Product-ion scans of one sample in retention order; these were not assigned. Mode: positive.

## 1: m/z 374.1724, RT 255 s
{"peak_list": [[137.0602, 100], [105.0342, 25], [85.0291, 14], [138.0618, 13], [197.1396, 7], [106.0354, 6], [145.0506, 6], [178.0458, 5], [360.2126, 5], [179.0847, 5], [195.1035, 4], [197.0899, 4], [181.0495, 4]]}

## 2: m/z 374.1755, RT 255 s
{"peak_list": [[137.0598, 100], [105.0348, 18], [138.0625, 13], [85.0262, 10], [127.0419, 6], [197.1094, 5], [145.0476, 4], [181.0489, 4], [301.0526, 3]]}

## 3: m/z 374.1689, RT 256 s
{"peak_list": [[137.0594, 100], [105.0341, 15], [85.0292, 12], [138.0601, 10], [179.0642, 7], [127.0461, 6], [146.0475, 4], [177.0661, 4], [81.0362, 4], [307.2884, 3], [243.1193, 3], [131.0388, 3], [154.0575, 3]]}

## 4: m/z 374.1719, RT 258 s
{"peak_list": [[137.0598, 100], [85.0277, 17], [105.0358, 12], [138.0606, 9], [179.0658, 5], [145.0478, 4], [97.0302, 4], [127.0400, 4], [177.0959, 3]]}

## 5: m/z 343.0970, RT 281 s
{"peak_list": [[177.0555, 100], [145.0282, 27], [178.0592, 12], [146.0309, 3], [117.0342, 3], [89.0370, 2], [149.0632, 1], [85.0355, 1]]}

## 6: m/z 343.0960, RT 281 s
{"peak_list": [[177.0547, 100], [145.0289, 27], [178.0576, 11], [117.0340, 4], [146.0298, 4], [149.0606, 2], [147.0373, 2], [177.1513, 2], [179.0597, 1], [137.0608, 1], [89.0409, 1]]}

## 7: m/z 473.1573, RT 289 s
{"peak_list": [[163.0385, 100], [164.0373, 12], [325.0938, 12], [325.1271, 9], [309.1358, 9], [307.0717, 6], [85.0310, 6], [181.0467, 6], [326.0951, 5]]}

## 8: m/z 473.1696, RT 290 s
{"peak_list": [[163.0402, 100], [164.0434, 16], [325.0902, 14], [177.0504, 10], [181.0486, 8], [85.0253, 7], [307.0847, 7], [263.1402, 5], [217.0748, 5], [326.0897, 5], [271.0840, 4], [208.0873, 4]]}

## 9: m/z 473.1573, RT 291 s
{"peak_list": [[163.0390, 100], [164.0408, 12], [325.0932, 11], [181.0526, 9], [307.0824, 6], [85.0277, 5], [113.0570, 3], [207.0826, 3], [263.1490, 2], [326.0932, 2], [119.0712, 2], [135.0396, 2], [71.0488, 2], [162.0278, 2]]}

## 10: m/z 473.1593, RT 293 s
{"peak_list": [[163.0396, 100], [325.0932, 14], [164.0433, 12], [181.0492, 7], [307.0832, 7], [179.0366, 4], [113.0618, 3], [145.0266, 2], [129.0587, 2], [221.0426, 2], [177.0493, 2], [326.0907, 2], [149.0732, 2], [93.0757, 2]]}

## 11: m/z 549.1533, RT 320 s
{"peak_list": [[411.1062, 100], [393.0961, 68], [513.1350, 44], [495.1376, 36], [363.0862, 34], [465.1244, 32], [394.0978, 32], [412.1204, 31], [375.0856, 22], [483.1295, 22], [309.0773, 20], [496.1193, 19], [477.1216, 17], [441.1094, 13]]}

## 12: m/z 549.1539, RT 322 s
{"peak_list": [[393.0970, 100], [411.1109, 92], [495.1271, 60], [363.0881, 43], [513.1432, 32], [375.0870, 28], [531.1555, 27], [309.0762, 27], [412.1053, 26], [465.1177, 23], [483.1298, 22], [496.1492, 17], [339.0853, 16], [364.0996, 15]]}

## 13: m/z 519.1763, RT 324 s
{"peak_list": [[161.0606, 100], [151.0378, 34], [163.0691, 15], [133.0679, 15], [162.0674, 12], [131.0505, 11], [195.0634, 11], [196.0649, 9], [163.1272, 8], [105.0727, 7], [177.0566, 7], [357.1425, 7], [141.0916, 6], [152.0451, 5]]}

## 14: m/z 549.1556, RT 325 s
{"peak_list": [[411.1096, 100], [393.0957, 86], [495.1289, 58], [465.1167, 39], [363.0896, 32], [513.1388, 29], [483.1280, 24], [375.0853, 24], [412.1142, 22], [309.0733, 21], [531.1459, 18], [441.1081, 16], [48.0413, 16], [394.0958, 15]]}

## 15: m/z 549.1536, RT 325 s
{"peak_list": [[411.1078, 100], [393.0951, 89], [495.1282, 45], [363.0874, 45], [412.1112, 35], [465.1174, 33], [375.0891, 30], [394.1052, 28], [513.1381, 23], [483.1332, 21], [309.0760, 18], [496.1252, 16], [531.1526, 13], [364.0927, 13]]}

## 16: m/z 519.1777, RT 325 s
{"peak_list": [[161.0599, 100], [151.0393, 38], [162.0600, 15], [195.0649, 12], [105.0705, 12], [133.0674, 10], [187.0773, 10], [131.0504, 8], [163.0751, 8], [103.0517, 6], [309.1346, 5], [215.1097, 5], [147.0554, 5], [327.1287, 5]]}

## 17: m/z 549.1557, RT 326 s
{"peak_list": [[411.1098, 100], [393.0977, 85], [495.1278, 58], [465.1185, 40], [513.1409, 36], [375.0850, 28], [363.0817, 27], [412.1122, 27], [394.1001, 23], [531.1418, 21], [309.0740, 19], [417.0975, 18], [496.1360, 18], [483.1289, 15]]}

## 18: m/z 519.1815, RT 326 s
{"peak_list": [[161.0591, 100], [151.0389, 18], [195.0658, 13], [133.0636, 11], [162.0641, 10], [131.0484, 8], [163.0713, 8], [147.0433, 6], [153.0517, 6], [339.1121, 5], [205.0823, 5], [115.0559, 5], [177.0629, 5], [185.1823, 5]]}

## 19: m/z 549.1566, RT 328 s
{"peak_list": [[411.1071, 100], [393.0988, 67], [495.1234, 48], [363.0893, 30], [465.1121, 26], [412.1132, 25], [375.0797, 23], [394.0972, 20], [483.1266, 20], [513.1340, 19], [531.1448, 15], [459.1174, 14], [309.0752, 13], [496.1313, 12]]}

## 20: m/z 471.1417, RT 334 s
{"peak_list": [[163.0391, 100], [85.0285, 50], [71.0489, 27], [325.0855, 21], [129.0534, 19], [207.1354, 12], [177.0558, 11], [181.0451, 9], [164.0449, 8], [147.0619, 7], [326.0973, 5], [309.1086, 4], [97.0297, 4], [213.0540, 3]]}

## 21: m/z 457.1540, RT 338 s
{"peak_list": [[147.0434, 100], [148.0487, 18], [309.0944, 13], [291.0902, 11], [177.0535, 9], [165.0524, 9], [85.0242, 5], [119.0519, 5], [310.1082, 5], [113.0546, 4], [188.9128, 3], [311.1838, 3], [189.0509, 3]]}

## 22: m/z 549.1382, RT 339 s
{"peak_list": [[411.1057, 100], [393.0973, 85], [495.1222, 35], [465.1117, 33], [513.1356, 27], [363.0853, 27], [412.1068, 24], [375.0811, 21], [394.0935, 18], [531.1389, 18], [483.1287, 18], [496.1406, 14], [417.1022, 11], [309.0718, 11]]}

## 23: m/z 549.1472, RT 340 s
{"peak_list": [[411.1060, 100], [393.0959, 79], [495.1292, 57], [412.1085, 34], [363.0810, 33], [483.1282, 27], [513.1447, 26], [394.0986, 21], [465.1205, 21], [375.0877, 21], [309.0803, 19], [496.1292, 12], [339.0879, 12], [429.1258, 11]]}

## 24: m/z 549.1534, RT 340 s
{"peak_list": [[411.1075, 100], [393.0971, 76], [495.1277, 47], [513.1321, 26], [465.1201, 25], [363.0876, 25], [483.1260, 25], [412.1074, 21], [375.0853, 19], [477.1118, 16], [394.1069, 15], [531.1526, 13], [496.1339, 12], [309.0747, 11]]}

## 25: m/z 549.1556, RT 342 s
{"peak_list": [[411.1078, 100], [393.0971, 78], [495.1265, 42], [513.1373, 30], [394.1025, 25], [363.0870, 24], [465.1216, 24], [412.1092, 23], [309.0747, 21], [375.0845, 21], [483.1258, 18], [459.1189, 14], [531.1522, 12], [549.1544, 12]]}

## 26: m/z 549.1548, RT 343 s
{"peak_list": [[411.1076, 100], [393.0990, 81], [495.1306, 44], [513.1390, 31], [363.0854, 29], [465.1192, 28], [375.0895, 26], [412.1148, 21], [496.1345, 20], [483.1267, 19], [394.1024, 15], [309.0714, 13], [441.1184, 13], [339.0898, 13]]}

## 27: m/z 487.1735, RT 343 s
{"peak_list": [[177.0543, 100], [178.0567, 15], [339.1133, 15], [321.0891, 10], [195.0598, 7], [340.0996, 7], [163.0387, 4]]}

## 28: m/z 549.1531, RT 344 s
{"peak_list": [[411.1078, 100], [393.0983, 94], [495.1336, 54], [465.1175, 34], [363.0861, 33], [513.1403, 31], [375.0898, 30], [483.1276, 27], [412.1130, 27], [394.1037, 24], [309.0767, 17], [496.1332, 16], [477.1195, 15], [459.1202, 13]]}

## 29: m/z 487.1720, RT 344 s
{"peak_list": [[177.0537, 100], [321.0898, 13], [339.1128, 13], [178.0594, 11], [195.0686, 6], [179.0737, 6], [164.0298, 4], [311.2138, 4], [167.0744, 3], [59.0488, 3]]}

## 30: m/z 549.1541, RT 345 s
{"peak_list": [[411.1071, 100], [393.0971, 66], [495.1287, 52], [513.1396, 29], [363.0889, 23], [375.0897, 23], [465.1197, 20], [394.0959, 20], [412.1131, 20], [483.1327, 19], [496.1295, 12], [309.0740, 12], [459.1146, 11], [339.0834, 11]]}

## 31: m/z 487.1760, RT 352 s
{"peak_list": [[177.0545, 100], [339.1044, 14], [178.0574, 12], [321.1071, 6], [195.0673, 4], [163.0354, 3], [340.1052, 3], [127.0383, 2], [109.0698, 2], [134.1095, 2], [196.1203, 2], [201.1587, 2], [322.0966, 2]]}

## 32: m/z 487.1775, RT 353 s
{"peak_list": [[177.0538, 100], [339.1046, 17], [178.0558, 11], [321.0949, 9], [145.0337, 3], [340.1078, 3], [109.0264, 2], [179.0651, 2], [195.0725, 2], [163.0347, 2], [341.1137, 2], [341.1782, 2], [131.0694, 1]]}

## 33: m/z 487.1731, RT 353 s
{"peak_list": [[177.0540, 100], [339.1066, 14], [178.0575, 10], [321.0918, 4], [145.0264, 3], [340.1244, 3], [195.0651, 2], [163.0351, 2], [305.1560, 2], [117.0312, 1], [219.1354, 1], [179.0581, 1], [322.0993, 1], [340.0726, 1]]}

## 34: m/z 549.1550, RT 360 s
{"peak_list": [[381.0938, 100], [513.1378, 81], [363.0917, 67], [429.1230, 62], [453.1198, 60], [441.1146, 56], [495.1250, 54], [465.1149, 49], [477.1180, 48], [393.1016, 46], [435.1090, 39], [411.1053, 34], [531.1517, 32], [405.1034, 32]]}

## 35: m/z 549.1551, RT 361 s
{"peak_list": [[381.0990, 100], [441.1154, 88], [495.1320, 85], [513.1383, 84], [393.0966, 76], [411.1117, 76], [429.1188, 71], [453.1170, 62], [477.1172, 57], [363.0848, 57], [435.1104, 56], [405.0931, 47], [465.1141, 46], [531.1519, 43]]}

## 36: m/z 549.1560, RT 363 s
{"peak_list": [[381.0973, 100], [495.1267, 78], [429.1208, 78], [513.1434, 70], [453.1201, 66], [363.0845, 63], [393.0999, 62], [441.1176, 60], [411.1090, 59], [477.1202, 51], [435.1096, 47], [531.1533, 47], [465.1188, 45], [483.1268, 42]]}

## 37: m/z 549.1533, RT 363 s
{"peak_list": [[381.0970, 100], [513.1380, 90], [453.1155, 89], [429.1173, 78], [411.1067, 65], [495.1311, 65], [441.1166, 63], [465.1189, 61], [363.0904, 60], [393.0988, 53], [435.1036, 51], [477.1126, 48], [423.1086, 41], [531.1509, 41]]}

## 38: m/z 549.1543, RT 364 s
{"peak_list": [[513.1387, 100], [381.0975, 97], [429.1171, 92], [441.1174, 81], [453.1205, 77], [363.0839, 76], [477.1169, 69], [411.1068, 66], [495.1274, 63], [393.0953, 62], [435.1020, 54], [423.1069, 47], [531.1462, 46], [465.1167, 46]]}

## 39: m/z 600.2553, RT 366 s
{"peak_list": [[249.1111, 100], [250.1122, 17], [267.1220, 11], [219.1064, 5], [252.1329, 4], [268.1166, 4], [151.0640, 3]]}

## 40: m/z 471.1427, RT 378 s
{"peak_list": [[163.0398, 100], [164.0403, 14], [85.0276, 13], [71.0484, 11], [177.0552, 5], [129.0538, 4], [307.0818, 3], [127.0391, 3], [165.0497, 3], [135.0434, 2], [147.0708, 2], [217.0753, 2], [97.0206, 2], [325.0964, 2]]}

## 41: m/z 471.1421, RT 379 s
{"peak_list": [[163.0393, 100], [164.0423, 12], [85.0275, 11], [325.0925, 6], [145.0317, 4], [71.0502, 4], [129.0544, 4], [147.0625, 3], [181.0498, 2], [121.1223, 2], [90.0410, 2], [86.0318, 2], [137.0714, 2], [165.0646, 2]]}

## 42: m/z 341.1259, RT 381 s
{"peak_list": [[137.0583, 100], [251.1052, 30], [175.0779, 28], [219.0852, 18], [279.1000, 15], [247.0742, 15], [161.0579, 14], [138.0709, 13], [163.0392, 13], [199.0777, 11], [231.0935, 10], [292.1186, 9], [259.0730, 9], [263.1053, 9]]}

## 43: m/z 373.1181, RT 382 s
{"peak_list": [[151.0393, 100], [137.0596, 23], [203.0694, 13], [152.0401, 10], [175.0723, 8], [191.0783, 7], [131.0467, 7], [153.0512, 6], [161.0567, 6], [249.1233, 5], [233.1517, 5], [204.0681, 5]]}

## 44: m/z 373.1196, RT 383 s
{"peak_list": [[151.0404, 100], [137.0595, 26], [152.0497, 13], [231.0769, 6], [203.0754, 6], [163.0723, 6], [277.0890, 5], [153.0544, 5], [117.0685, 5], [175.1005, 4], [309.1070, 4], [204.0704, 4], [191.0650, 4], [98.0354, 4]]}

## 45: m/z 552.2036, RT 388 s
{"peak_list": [[177.0548, 100], [355.1196, 32], [339.1091, 17], [356.1217, 17], [151.0386, 13], [178.0564, 11], [373.1349, 10], [321.0872, 10], [145.0513, 6], [147.0483, 4], [340.1017, 4], [316.7952, 3], [225.1753, 3], [327.1805, 3]]}

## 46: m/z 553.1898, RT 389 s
{"peak_list": [[177.0538, 100], [355.1163, 26], [178.0568, 22], [151.0386, 15], [373.1200, 15], [339.1097, 10], [321.1028, 9], [356.1227, 9], [178.0891, 7], [357.1082, 6], [145.0314, 6], [179.0659, 6], [164.0445, 5], [169.1261, 5]]}

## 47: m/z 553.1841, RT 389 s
{"peak_list": [[177.0560, 100], [355.1168, 25], [151.0362, 13], [178.0592, 12], [339.1096, 11], [356.1075, 6], [373.1388, 5], [340.1095, 5], [179.0662, 4], [249.0753, 4], [321.1011, 4], [374.1320, 4], [279.0941, 3], [254.7117, 3]]}

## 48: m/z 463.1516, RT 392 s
{"peak_list": [[163.0399, 100], [147.0441, 80], [325.0901, 24], [148.0459, 12], [181.0499, 11], [309.0888, 9], [164.0391, 7], [151.0709, 7], [79.0532, 6], [245.1465, 6], [149.1335, 6], [97.0339, 6], [147.0985, 6], [153.0866, 5]]}

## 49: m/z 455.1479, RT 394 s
{"peak_list": [[147.0442, 100], [85.0276, 40], [129.0527, 20], [309.0992, 16], [148.0462, 12], [177.0509, 12], [71.0483, 11], [165.0554, 5], [161.1510, 4], [178.0644, 4]]}

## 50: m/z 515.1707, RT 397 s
{"peak_list": [[177.0576, 100], [178.0586, 18], [145.0237, 15], [103.0504, 6]]}

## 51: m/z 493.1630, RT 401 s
{"peak_list": [[177.0548, 100], [339.1035, 29], [178.0594, 22], [313.1833, 20], [163.0425, 13], [257.1167, 12], [195.0618, 11], [149.0935, 9], [227.1960, 7], [340.1342, 6], [239.1002, 6], [97.0265, 5], [243.0950, 5], [167.1058, 5]]}

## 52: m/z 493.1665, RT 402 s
{"peak_list": [[177.0541, 100], [339.1150, 21], [257.1121, 17], [313.1772, 17], [178.0581, 15], [243.1014, 12], [340.1116, 9], [257.1556, 8], [311.1507, 8], [149.1058, 7], [167.1055, 7], [224.7942, 6], [177.1188, 5], [305.2018, 5]]}

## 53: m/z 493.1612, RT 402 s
{"peak_list": [[177.0545, 100], [339.1080, 30], [178.0585, 14], [257.1202, 13], [313.1901, 10], [243.1003, 8], [340.1424, 7], [163.0435, 7], [195.0625, 6], [149.0986, 5], [314.1832, 4], [340.1075, 4], [121.0900, 4]]}

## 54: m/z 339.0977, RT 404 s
{"peak_list": [[177.0553, 100], [145.0263, 46], [178.0574, 14], [97.0279, 6], [69.0335, 3], [195.0629, 3], [117.0373, 3], [85.0303, 2], [99.0403, 2], [149.0709, 2], [177.1480, 2], [89.0385, 2], [146.0290, 2], [81.0352, 2]]}

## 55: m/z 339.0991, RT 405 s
{"peak_list": [[177.0546, 100], [145.0285, 23], [178.0594, 12], [117.0303, 5], [97.0315, 4], [137.0569, 3], [146.0312, 3], [85.0271, 3], [69.0353, 2], [179.0601, 2], [89.0371, 2], [81.0331, 2], [109.0317, 2], [118.0364, 2]]}

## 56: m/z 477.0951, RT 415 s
{"peak_list": [[301.0715, 100], [302.0727, 16], [177.0578, 11], [163.0386, 8], [207.0682, 7], [151.1203, 6], [220.0915, 6], [190.0856, 4], [147.0408, 4], [127.1090, 3], [209.1704, 3]]}

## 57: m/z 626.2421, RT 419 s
{"peak_list": [[163.0391, 100], [291.0870, 48], [177.0546, 34], [167.0338, 25], [303.0547, 19], [325.0917, 17], [164.0405, 15], [147.0451, 9], [471.1551, 8], [307.0812, 8], [292.1531, 7], [309.0977, 7], [292.0865, 7], [304.0394, 6]]}

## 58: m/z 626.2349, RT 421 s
{"peak_list": [[163.0382, 100], [291.0883, 68], [167.0343, 51], [309.0977, 38], [177.0521, 36], [97.0296, 32], [303.0535, 19], [307.0844, 13], [164.0472, 12], [273.0754, 12], [310.1112, 10], [292.0922, 10], [245.0871, 9], [292.1430, 8]]}

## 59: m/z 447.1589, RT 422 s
{"peak_list": [[177.0528, 100], [145.0273, 15], [271.0544, 14], [178.0602, 8], [85.0337, 6], [147.0471, 6], [287.0569, 6], [145.1020, 6], [107.0837, 5], [411.2444, 5]]}

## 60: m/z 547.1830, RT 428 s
{"peak_list": [[177.0540, 100], [339.1051, 23], [163.0403, 17], [331.1945, 15], [178.0614, 11], [221.0901, 8], [411.0960, 8], [349.2024, 8], [127.0382, 7], [207.0619, 6], [332.2017, 6], [340.1551, 6], [429.1704, 6], [369.1322, 6]]}

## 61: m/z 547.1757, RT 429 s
{"peak_list": [[177.0555, 100], [331.1852, 24], [339.1039, 17], [178.0562, 17], [349.2020, 13], [340.1073, 7], [163.0358, 7], [411.0959, 6], [411.1455, 6], [332.1942, 6], [291.1682, 5], [313.1772, 5], [85.0261, 5], [163.0685, 4]]}

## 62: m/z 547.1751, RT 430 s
{"peak_list": [[177.0548, 100], [331.1893, 27], [339.1054, 14], [349.2001, 13], [178.0559, 11], [291.0949, 5], [351.1200, 4], [163.0349, 4], [195.0594, 4], [332.2104, 4], [221.0737, 4], [313.1757, 4], [321.1287, 4], [177.1166, 4]]}

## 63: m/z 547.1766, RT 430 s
{"peak_list": [[177.0557, 100], [339.1055, 16], [178.0574, 10], [331.1874, 9], [349.2014, 8], [195.0611, 5], [313.1865, 4], [321.0983, 4], [221.0816, 4], [321.1450, 4], [340.1066, 4], [332.1903, 3], [167.0728, 3], [163.0374, 3]]}

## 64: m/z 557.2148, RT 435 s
{"peak_list": [[163.0395, 100], [325.0883, 43], [164.0390, 21], [147.0597, 18], [85.0264, 17], [326.0977, 13], [129.0541, 12], [71.0490, 7], [181.0607, 7], [203.1248, 6], [233.1398, 6], [215.1309, 6], [309.0945, 6], [179.1173, 5]]}

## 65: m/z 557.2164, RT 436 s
{"peak_list": [[163.0401, 100], [325.0911, 46], [129.0539, 14], [326.0935, 13], [164.0487, 13], [147.0645, 12], [85.0293, 10], [215.1287, 8], [197.1317, 6], [71.0457, 5], [97.0262, 5], [233.1395, 5], [99.0370, 5], [181.0456, 5]]}

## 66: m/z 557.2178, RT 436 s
{"peak_list": [[163.0387, 100], [325.0916, 38], [147.0693, 15], [85.0262, 12], [326.0901, 11], [164.0422, 10], [129.0538, 8], [233.1349, 6], [71.0491, 5], [161.0914, 5], [127.0404, 5], [309.0977, 5], [181.0498, 4], [97.0325, 4]]}

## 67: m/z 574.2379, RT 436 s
{"peak_list": [[163.0380, 100], [325.0936, 42], [129.0535, 16], [85.0275, 14], [147.0678, 13], [326.0968, 11], [181.0497, 8], [71.0462, 7], [473.1599, 6], [164.0771, 6], [164.0435, 5], [219.1593, 4], [310.1182, 4], [491.8635, 4]]}

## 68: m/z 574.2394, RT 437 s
{"peak_list": [[163.0405, 100], [325.0907, 61], [147.0617, 24], [85.0298, 17], [326.0932, 15], [129.0498, 14], [164.0371, 13], [71.0478, 7], [291.0743, 7], [307.1012, 7], [165.0498, 6], [309.0984, 5], [493.0106, 4], [181.0442, 4]]}

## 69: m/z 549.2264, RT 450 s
{"peak_list": [[163.0374, 100], [164.0442, 15], [181.0583, 11], [325.0984, 10], [209.1915, 7], [87.0017, 7], [207.1398, 7], [307.0791, 6], [504.1517, 5], [149.0867, 5], [69.0339, 5], [274.1387, 5]]}

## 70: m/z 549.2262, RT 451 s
{"peak_list": [[163.0393, 100], [325.0891, 24], [164.0402, 12], [177.0530, 12], [145.0293, 11], [207.1345, 10], [181.0510, 9], [307.0823, 7], [287.0628, 6], [326.0830, 5], [326.1322, 5], [137.0621, 5]]}

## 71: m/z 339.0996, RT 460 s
{"peak_list": [[177.0553, 100], [145.0277, 24], [178.0569, 12], [81.0338, 5], [85.0273, 4], [97.0287, 4], [117.0366, 4], [151.0406, 4], [69.0402, 3], [263.2135, 3], [323.2140, 3]]}

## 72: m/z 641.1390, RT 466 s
{"peak_list": [[177.0540, 100], [303.0521, 16], [178.0578, 15], [321.0992, 9], [339.1117, 8], [163.0379, 7], [299.1159, 5], [304.0553, 5], [325.0849, 4]]}

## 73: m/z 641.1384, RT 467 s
{"peak_list": [[177.0558, 100], [339.1051, 19], [178.0592, 14], [303.0551, 14], [321.1005, 7], [163.0347, 7], [413.2626, 6], [146.0376, 5]]}

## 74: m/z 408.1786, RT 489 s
{"peak_list": [[155.0694, 100], [127.0403, 17], [109.0297, 17], [187.0597, 14], [108.0446, 11], [156.0708, 9], [205.0710, 8], [126.0660, 8], [85.0286, 6], [86.0298, 6], [81.0334, 6], [169.0976, 5], [373.1015, 4]]}

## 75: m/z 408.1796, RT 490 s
{"peak_list": [[155.0703, 100], [187.0577, 19], [109.0275, 17], [127.0395, 16], [169.0851, 9], [173.0745, 7], [156.0715, 6], [81.0332, 5], [97.0270, 4], [85.0281, 4], [146.0530, 4], [109.0626, 3], [69.0327, 3], [145.0490, 3]]}

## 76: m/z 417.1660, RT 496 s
{"peak_list": [[149.0958, 100], [150.1016, 15], [201.1611, 10], [85.0334, 7], [113.0221, 7], [161.1414, 6], [93.0834, 5], [121.1001, 5], [141.0158, 5], [325.1172, 5], [223.1313, 5], [79.0571, 4]]}

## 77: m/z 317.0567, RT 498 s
{"peak_list": [[302.0379, 100], [303.0454, 18], [168.0036, 7], [274.0847, 4]]}

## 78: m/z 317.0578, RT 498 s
{"peak_list": [[302.0421, 100], [303.0498, 12], [168.0035, 5], [97.0257, 2], [171.0822, 2], [304.0373, 2], [271.0516, 2], [315.1546, 2], [217.1566, 1], [274.0313, 1]]}

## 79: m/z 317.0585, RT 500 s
{"peak_list": [[302.0424, 100], [303.0463, 17], [168.0067, 3], [304.0457, 3], [169.0043, 2], [241.0741, 1]]}

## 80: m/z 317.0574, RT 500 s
{"peak_list": [[302.0415, 100], [303.0457, 17], [168.0064, 4], [304.0517, 1], [137.0221, 1], [169.0114, 1], [140.0135, 1]]}

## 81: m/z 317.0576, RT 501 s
{"peak_list": [[302.0426, 100], [303.0453, 17], [168.0064, 3], [304.0474, 2], [303.1497, 1]]}

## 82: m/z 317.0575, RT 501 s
{"peak_list": [[302.0416, 100], [303.0469, 17], [168.0108, 4], [302.1871, 2], [304.0516, 2]]}

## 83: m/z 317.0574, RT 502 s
{"peak_list": [[302.0425, 100], [303.0437, 15], [168.0041, 3], [304.0493, 2]]}

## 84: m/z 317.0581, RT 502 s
{"peak_list": [[302.0423, 100], [303.0445, 18], [168.0059, 5], [304.0488, 3]]}

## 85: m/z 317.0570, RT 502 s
{"peak_list": [[302.0413, 100], [303.0447, 17], [168.0074, 3], [304.0514, 1], [302.1847, 1], [274.0343, 1], [137.0203, 1], [81.0697, 1], [169.0075, 1]]}

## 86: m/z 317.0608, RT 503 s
{"peak_list": [[302.0421, 100], [317.0650, 50], [303.0482, 15], [168.0062, 4], [304.0445, 2], [274.0552, 2], [163.1562, 1], [287.0793, 1], [194.0785, 1], [305.0393, 1], [121.1104, 1]]}

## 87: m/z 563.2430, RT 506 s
{"peak_list": [[177.0560, 100], [339.1021, 16], [178.0563, 16], [339.1484, 9], [195.0628, 7], [163.0279, 6], [321.0990, 6], [179.0605, 5]]}

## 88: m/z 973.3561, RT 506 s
{"peak_list": [[665.2564, 100], [666.2474, 45], [827.3074, 19], [828.3249, 14], [667.2717, 13], [973.3525, 12], [811.3033, 11], [667.3288, 9], [605.2322, 5], [829.2938, 5], [211.1192, 5], [223.1354, 5], [543.2543, 5]]}

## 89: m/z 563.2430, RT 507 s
{"peak_list": [[177.0553, 100], [339.1071, 18], [178.0573, 12], [321.1039, 5], [195.0625, 4], [207.1341, 4], [322.1091, 4], [62.0189, 3], [179.0544, 2], [85.0303, 2], [189.1218, 2], [340.1136, 2]]}

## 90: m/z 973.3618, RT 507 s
{"peak_list": [[665.2582, 100], [666.2625, 42], [827.3181, 17], [811.3271, 15], [828.3244, 13], [667.2577, 8], [812.3149, 6], [827.5063, 5], [605.2406, 4], [757.8344, 4], [775.4191, 4], [549.1298, 4], [829.4232, 3]]}

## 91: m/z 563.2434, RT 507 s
{"peak_list": [[177.0558, 100], [339.1040, 19], [178.0586, 16], [321.0964, 5], [195.0653, 5], [340.1125, 4], [189.1652, 3], [191.1398, 2], [281.2266, 2], [317.2053, 2], [559.8420, 2], [243.1494, 2], [340.9577, 2], [145.0298, 2]]}

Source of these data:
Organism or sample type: Eremophila scaberula
Acquired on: micrOTOF-Q II
Sample: setting: southwestern temperate; material: leaf extract; phylogenetic clade: h14
Data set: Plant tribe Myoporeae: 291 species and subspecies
